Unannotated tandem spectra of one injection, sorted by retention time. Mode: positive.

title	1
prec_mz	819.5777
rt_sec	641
m/e INTENSITY
819.5787 1000

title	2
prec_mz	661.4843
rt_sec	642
m/e INTENSITY
659.4672 35
661.4837 1000

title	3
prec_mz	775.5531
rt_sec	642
m/e INTENSITY
133.0826 11
184.0724 12
773.5355 13
775.5532 1000

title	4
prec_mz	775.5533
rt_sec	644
m/e INTENSITY
775.5529 1000

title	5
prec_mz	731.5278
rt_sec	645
m/e INTENSITY
729.5006 8
731.5284 1000

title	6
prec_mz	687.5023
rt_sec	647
m/e INTENSITY
685.4847 12
687.5015 1000

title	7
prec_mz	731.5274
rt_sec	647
m/e INTENSITY
184.0752 45
729.5140 81
731.5261 1000

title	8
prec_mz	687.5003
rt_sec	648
m/e INTENSITY
184.0747 9
684.5513 10
685.4892 16
687.5008 1000

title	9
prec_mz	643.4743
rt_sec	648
m/e INTENSITY
641.4570 14
643.4744 1000

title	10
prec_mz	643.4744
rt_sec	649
m/e INTENSITY
213.1045 5
227.1264 5
641.4609 9
643.4741 1000

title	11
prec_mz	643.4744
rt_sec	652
m/e INTENSITY
641.4573 83
643.4757 1000

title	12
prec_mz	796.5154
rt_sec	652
m/e INTENSITY
133.0860 169
144.0771 51
166.0872 49
177.1133 53
793.4319 52
794.4429 49
796.5157 1000

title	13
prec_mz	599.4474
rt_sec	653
m/e INTENSITY
135.0422 13
189.0518 33
321.1461 10
597.4466 17
599.4474 1000

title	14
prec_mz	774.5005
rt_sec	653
m/e INTENSITY
133.0853 67
144.0762 59
166.0910 26
177.1132 49
188.1017 29
210.1136 24
221.1373 30
333.1823 29
377.2183 33
774.5007 1000

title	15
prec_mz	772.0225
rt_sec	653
m/e INTENSITY
133.0858 958
144.0753 653
166.0894 671
177.1100 1000
188.1027 361
210.1128 294
221.1384 308
333.1896 241
377.2177 388

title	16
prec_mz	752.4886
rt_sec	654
m/e INTENSITY
133.0857 43
144.0760 40
166.0872 54
177.1114 39
184.0743 32
188.1002 22
377.2095 38
421.2389 25
750.5108 27
752.4896 1000

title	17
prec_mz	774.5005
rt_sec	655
m/e INTENSITY
133.0865 119
144.0756 64
166.0865 65
177.1130 62
184.0717 132
188.1003 51
377.2150 72
774.4986 1000

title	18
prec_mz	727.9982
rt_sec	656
m/e INTENSITY
117.0915 178
133.0856 748
144.0760 857
166.0872 532
177.1117 1000
188.1013 334
221.1375 236
377.2131 362
421.2390 245
471.3243 190

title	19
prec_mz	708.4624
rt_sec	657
m/e INTENSITY
133.0866 33
144.0757 42
166.0887 33
177.1118 32
188.1017 20
221.1372 18
333.1875 23
471.3279 17
706.5057 22
708.4627 1000

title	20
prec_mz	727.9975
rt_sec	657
m/e INTENSITY
133.0854 801
144.0760 1000
166.0880 785
177.1132 895
188.1024 486
221.1338 302
287.1487 304
311.2955 299
377.2085 477
727.9971 262

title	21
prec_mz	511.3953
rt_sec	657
m/e INTENSITY
509.3744 40
511.3954 1000

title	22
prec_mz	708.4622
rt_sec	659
m/e INTENSITY
133.0857 34
144.0769 47
166.0905 26
177.1122 46
188.1010 22
210.1139 18
289.1539 15
333.1883 16
377.2093 20
708.4639 1000

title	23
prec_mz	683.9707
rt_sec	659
m/e INTENSITY
133.0858 606
144.0770 324
166.0891 406
177.1105 1000
188.1031 288
210.1154 250
221.1376 263
333.1870 331
377.2128 526
421.2334 319

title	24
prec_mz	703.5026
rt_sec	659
m/e INTENSITY
133.0860 218
144.0752 243
166.0867 76
177.1115 245
184.0731 91
188.1030 97
210.1138 93
221.1382 80
254.1383 75
703.4945 1000

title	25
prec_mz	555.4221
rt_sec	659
m/e INTENSITY
255.2296 35
553.4100 85
555.4232 1000

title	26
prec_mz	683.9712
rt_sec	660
m/e INTENSITY
133.0862 1000
144.0757 726
166.0871 604
177.1104 676
188.1017 348
221.1375 302
289.1608 163
333.1864 369
377.2133 396
421.2424 296

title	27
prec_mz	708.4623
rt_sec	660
m/e INTENSITY
133.0847 27
144.0754 55
177.1110 38
188.1005 33
283.2680 27
377.2218 34
421.2386 26
705.5057 40
708.4627 1000

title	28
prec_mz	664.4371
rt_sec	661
m/e INTENSITY
133.0857 33
144.0731 20
166.0881 20
177.1105 31
188.1009 19
210.1144 19
377.2177 16
661.4692 15
662.4844 14
664.4367 1000

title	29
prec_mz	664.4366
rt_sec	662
m/e INTENSITY
133.0859 44
144.0752 37
166.0893 17
177.1105 33
188.1022 17
221.1356 14
333.1868 15
377.2112 28
661.4824 11
664.4373 1000

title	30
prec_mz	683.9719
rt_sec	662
m/e INTENSITY
117.0900 224
133.0843 903
144.0760 1000
166.0892 392
177.1109 534
188.1008 602
232.1266 335
377.2100 242
642.4297 248
642.9289 255

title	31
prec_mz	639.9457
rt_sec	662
m/e INTENSITY
133.0860 969
144.0768 396
166.0882 767
177.1106 1000
188.1004 293
210.1146 285
289.1557 235
333.1897 221
377.2151 523
579.5315 204

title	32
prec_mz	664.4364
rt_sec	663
m/e INTENSITY
133.0859 40
144.0751 30
166.0892 20
177.1118 27
188.1015 15
221.1398 14
333.1879 12
377.2122 31
421.2422 15
664.4373 1000

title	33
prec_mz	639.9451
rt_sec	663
m/e INTENSITY
133.0858 1000
144.0759 700
166.0893 720
177.1115 865
188.1010 492
210.1144 313
221.1388 272
289.1617 245
377.2124 398
613.3359 266

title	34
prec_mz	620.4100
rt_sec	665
m/e INTENSITY
133.0846 31
144.0751 26
166.0892 18
177.1115 30
188.1031 13
333.1866 12
377.2104 17
421.2356 14
613.3319 16
620.4090 1000

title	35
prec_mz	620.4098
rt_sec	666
m/e INTENSITY
133.0847 25
144.0751 29
166.0887 31
177.1101 15
188.1006 20
221.1366 11
377.2141 15
378.2191 11
421.2384 17
620.4097 1000

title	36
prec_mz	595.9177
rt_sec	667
m/e INTENSITY
133.0844 1000
144.0757 730
166.0887 634
177.1098 691
188.0999 545
210.1131 416
333.1837 303
377.2111 353
421.2361 312
569.3196 341

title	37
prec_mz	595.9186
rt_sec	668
m/e INTENSITY
133.0852 913
144.0763 977
166.0893 447
177.1106 1000
188.1006 325
221.1364 268
333.1864 252
377.2130 680
378.2166 243
569.3116 311

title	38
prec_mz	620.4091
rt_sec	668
m/e INTENSITY
133.0854 43
144.0773 35
166.0905 27
177.1117 49
188.0991 24
221.1372 23
333.1841 24
377.2152 28
421.2434 28
620.4110 1000

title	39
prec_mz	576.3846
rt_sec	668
m/e INTENSITY
133.0855 55
144.0751 40
166.0893 24
177.1132 27
188.1018 19
221.1361 16
375.1909 16
377.2103 19
421.2359 17
576.3828 1000

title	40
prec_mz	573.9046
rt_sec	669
m/e INTENSITY
133.0849 815
144.0756 518
166.0881 570
177.1109 1000
188.1014 243
333.1883 260
377.2108 257
421.2407 314
569.3118 285
571.4113 403

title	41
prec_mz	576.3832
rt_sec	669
m/e INTENSITY
133.0849 39
144.0761 33
166.0887 29
177.1125 35
188.1007 20
221.1351 14
377.2150 21
543.3856 11
569.3157 15
576.3835 1000

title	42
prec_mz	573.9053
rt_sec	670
m/e INTENSITY
133.0864 1000
144.0757 790
166.0882 482
177.1102 612
188.0992 296
333.1878 343
377.2151 411
421.2378 329
569.3125 335
571.4145 292

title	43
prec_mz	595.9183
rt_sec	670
m/e INTENSITY
133.0857 1000
144.0764 480
166.0885 397
177.1108 862
188.0979 324
210.1127 241
221.1423 257
377.2135 312

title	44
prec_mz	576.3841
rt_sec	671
m/e INTENSITY
133.0845 42
144.0776 56
166.0875 23
177.1105 38
188.1007 14
221.1369 15
377.2113 33
525.2917 19
569.3112 26
576.3840 1000

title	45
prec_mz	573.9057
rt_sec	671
m/e INTENSITY
133.0852 1000
144.0753 702
166.0891 433
177.1105 474
188.0983 244
210.1153 206
221.1390 197
377.2140 226
421.2379 197
569.3188 232

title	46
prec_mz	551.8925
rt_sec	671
m/e INTENSITY
133.0848 1000
144.0749 707
166.0876 628
177.1107 785
188.1040 403
221.1396 305
377.2148 522
421.2400 273
481.2605 213
525.2823 295

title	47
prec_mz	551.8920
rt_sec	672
m/e INTENSITY
133.0855 1000
144.0760 611
166.0891 387
177.1116 924
178.1151 187
221.1370 332
333.1833 344
377.2149 510
421.2430 243
525.2874 347

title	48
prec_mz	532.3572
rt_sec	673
m/e INTENSITY
133.0849 50
144.0755 15
166.0870 21
177.1127 39
333.1865 29
377.2084 38
421.2412 21
481.2617 16
525.2802 30
532.3563 1000

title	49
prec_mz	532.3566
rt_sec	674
m/e INTENSITY
133.0842 45
144.0767 41
166.0871 16
177.1114 27
199.0942 14
333.1867 14
377.2144 37
481.2605 15
525.2856 35
532.3561 1000

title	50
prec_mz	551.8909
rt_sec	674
m/e INTENSITY
133.0861 668
144.0723 764
177.1126 1000
377.2104 345

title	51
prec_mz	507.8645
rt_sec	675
m/e INTENSITY
133.0856 1000
144.0767 625
166.0878 260
177.1116 799
188.1027 280
221.1360 280
289.1596 248
333.1899 441
377.2139 326
481.2628 326

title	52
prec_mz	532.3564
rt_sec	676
m/e INTENSITY
133.0845 34
144.0770 39
166.0865 30
177.1087 78
377.2170 64
525.2800 41
529.3560 31
532.3542 1000

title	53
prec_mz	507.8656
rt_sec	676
m/e INTENSITY
133.0858 1000
144.0741 412
166.0899 565
177.1106 660
221.1384 214
333.1892 276
377.2138 399
421.2449 252
481.2591 508
499.3613 236

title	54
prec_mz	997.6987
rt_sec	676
m/e INTENSITY
994.7475 38
997.7010 1000

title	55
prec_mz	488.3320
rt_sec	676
m/e INTENSITY
177.1103 144
437.2321 79
488.3287 1000

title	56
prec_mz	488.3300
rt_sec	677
m/e INTENSITY
133.0849 55
221.1346 58
488.3301 1000

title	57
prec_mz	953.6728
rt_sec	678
m/e INTENSITY
133.0862 21
950.7172 15
953.6744 1000

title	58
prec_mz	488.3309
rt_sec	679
m/e INTENSITY
133.0866 82
377.2266 54
481.2647 83
488.3312 1000

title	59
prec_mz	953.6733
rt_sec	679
m/e INTENSITY
953.6764 1000

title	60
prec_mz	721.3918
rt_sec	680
m/e INTENSITY
173.0834 8
321.0935 14
429.2248 16
447.2334 66
448.2388 14
595.2511 54
596.2548 18
597.2551 6
718.5045 6
721.3909 1000

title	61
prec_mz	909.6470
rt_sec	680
m/e INTENSITY
133.0841 25
909.6493 1000

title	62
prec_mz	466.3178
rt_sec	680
m/e INTENSITY
177.1045 96
466.3184 1000

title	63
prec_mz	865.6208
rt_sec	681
m/e INTENSITY
861.6725 11
865.6215 1000

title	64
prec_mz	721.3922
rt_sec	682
m/e INTENSITY
321.0933 21
447.2335 58
595.2503 74
596.2577 27
721.3929 1000

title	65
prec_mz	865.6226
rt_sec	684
m/e INTENSITY
865.6201 1000

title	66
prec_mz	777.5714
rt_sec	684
m/e INTENSITY
177.1092 8
184.0717 9
281.2468 8
774.6131 8
775.5700 7
777.5693 1000

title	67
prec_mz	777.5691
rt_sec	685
m/e INTENSITY
133.0861 7
177.1135 7
184.0704 6
774.6237 5
777.5698 1000

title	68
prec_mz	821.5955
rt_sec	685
m/e INTENSITY
133.0845 13
821.5961 1000

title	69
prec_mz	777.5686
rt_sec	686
m/e INTENSITY
133.0849 6
184.0739 7
777.5685 1000

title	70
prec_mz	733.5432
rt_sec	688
m/e INTENSITY
731.5202 6
733.5428 1000

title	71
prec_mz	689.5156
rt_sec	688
m/e INTENSITY
687.4983 13
689.5162 1000

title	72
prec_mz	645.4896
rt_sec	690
m/e INTENSITY
643.4696 6
645.4908 1000

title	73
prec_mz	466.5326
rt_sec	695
m/e INTENSITY
242.2816 65
466.5320 1000

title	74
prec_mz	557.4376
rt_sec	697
m/e INTENSITY
555.4233 15
557.4376 1000

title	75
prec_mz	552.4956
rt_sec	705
m/e INTENSITY
250.2534 83
252.2632 83
262.2519 365
263.2364 306
266.2468 82
268.2624 74
280.2615 1000
281.2639 207
298.2737 165
550.6254 344

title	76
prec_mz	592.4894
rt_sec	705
m/e INTENSITY
591.4929 818
592.4923 1000

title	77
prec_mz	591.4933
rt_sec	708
m/e INTENSITY
589.4327 78
591.4943 1000

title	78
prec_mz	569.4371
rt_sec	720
m/e INTENSITY
236.2329 63
237.2314 46
264.2655 148
265.2718 93
383.3322 112
566.6166 47
569.4365 1000

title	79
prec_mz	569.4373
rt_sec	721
m/e INTENSITY
264.2668 106
292.2981 37
383.3281 31
566.6169 39
567.6198 26
569.4374 1000

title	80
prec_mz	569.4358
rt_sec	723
m/e INTENSITY
264.2676 56
265.2731 54
566.6122 42
567.6279 75
569.4353 1000

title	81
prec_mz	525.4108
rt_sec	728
m/e INTENSITY
524.3574 38
525.4114 1000

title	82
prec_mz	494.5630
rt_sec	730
m/e INTENSITY
270.3137 83
494.5630 1000

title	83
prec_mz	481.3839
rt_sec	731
m/e INTENSITY
480.5454 134
481.3842 1000
481.5462 43

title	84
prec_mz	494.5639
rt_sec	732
m/e INTENSITY
270.3149 61
494.5642 1000

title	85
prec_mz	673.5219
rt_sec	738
m/e INTENSITY
670.4861 48
671.5016 26
673.5218 1000

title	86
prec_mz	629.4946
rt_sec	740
m/e INTENSITY
627.4697 34
629.4945 1000

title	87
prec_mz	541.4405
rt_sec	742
m/e INTENSITY
539.4227 376
541.4419 1000

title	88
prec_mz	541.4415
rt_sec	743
m/e INTENSITY
538.5905 38
539.4256 548
541.4406 1000

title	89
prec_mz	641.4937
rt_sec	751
m/e INTENSITY
283.2593 84
309.2800 37
639.4675 33
641.4950 1000

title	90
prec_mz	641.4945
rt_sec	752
m/e INTENSITY
283.2621 73
639.5027 40
641.4951 1000

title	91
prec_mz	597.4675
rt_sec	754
m/e INTENSITY
595.4565 44
597.4677 1000

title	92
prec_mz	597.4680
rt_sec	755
m/e INTENSITY
597.4690 1000

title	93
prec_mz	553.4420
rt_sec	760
m/e INTENSITY
264.2677 22
550.6232 59
551.4291 19
551.6330 39
553.4415 1000

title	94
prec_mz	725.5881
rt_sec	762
m/e INTENSITY
283.2662 51
725.5840 1000

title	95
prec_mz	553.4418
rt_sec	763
m/e INTENSITY
142.9383 111
550.6268 89
551.6339 38
553.4436 1000

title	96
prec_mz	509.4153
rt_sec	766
m/e INTENSITY
142.9376 157
236.2323 78
264.2663 70
509.4130 1000

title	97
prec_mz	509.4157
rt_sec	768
m/e INTENSITY
142.9391 107
509.4156 1000

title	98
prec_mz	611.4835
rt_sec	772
m/e INTENSITY
283.2635 47
609.4657 70
611.4865 1000

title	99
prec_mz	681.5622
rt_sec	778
m/e INTENSITY
679.5446 96
681.5635 1000

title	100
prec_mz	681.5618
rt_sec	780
m/e INTENSITY
679.5434 69
681.5628 1000

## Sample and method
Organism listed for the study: Homo sapiens
MS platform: maXis
Preparation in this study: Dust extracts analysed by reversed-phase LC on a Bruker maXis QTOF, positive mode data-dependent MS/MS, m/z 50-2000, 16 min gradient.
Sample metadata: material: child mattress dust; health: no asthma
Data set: Mattress Dust
Accession: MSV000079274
